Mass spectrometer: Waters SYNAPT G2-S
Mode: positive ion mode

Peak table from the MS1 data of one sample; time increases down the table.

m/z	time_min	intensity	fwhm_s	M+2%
891.524	5.94	7.6e4	4	-
983.740	5.94	7.4e4	6	-
1038.890	5.94	7.3e4	10	-
1169.689	5.94	7.3e4	12	-
1100.122	5.94	7.2e4	9	-
934.505	5.94	7.1e4	5	-
1173.126	5.94	6.9e4	5	-
1099.998	5.94	6.6e4	4	-
983.685	5.94	6.5e4	4	-
1041.117	5.94	6.5e4	7	-
984.373	5.94	5.7e4	13	-
1119.776	5.94	5.6e4	6	-
1106.410	5.94	5.4e4	6	-
1172.061	5.94	5.3e4	9	-
933.603	5.94	5.2e4	4	-
1041.770	5.94	5.1e4	4	-
1168.378	5.94	5.1e4	9	-
1171.193	5.94	4.9e4	11	-
983.157	5.94	4.8e4	4	-
1038.395	5.94	4.6e4	4	-
1044.774	5.94	4.5e4	11	-
1102.882	5.94	4.5e4	11	-
1036.332	5.94	4.4e4	7	-
936.807	5.94	4.3e4	16	-
1056.794	5.94	4.3e4	11	-
1057.509	5.94	4.1e4	10	-
1099.709	5.94	4.1e4	10	-
983.896	5.96	2.7e4	14	-
1038.442	5.96	2.3e4	6	-
1037.998	5.96	1.9e4	8	-
1098.650	5.96	1.8e4	9	-
850.686	5.97	3.9e4	16	-
850.506	5.97	3.0e4	15	-
934.803	5.97	2.4e4	13	-
1106.238	5.97	2.2e4	15	-
1042.889	5.97	2.1e4	6	-
1119.067	5.97	2.1e4	9	-
984.475	5.99	5.9e4	16	-
890.812	5.99	4.0e4	10	-
1102.825	5.99	3.9e4	28	-
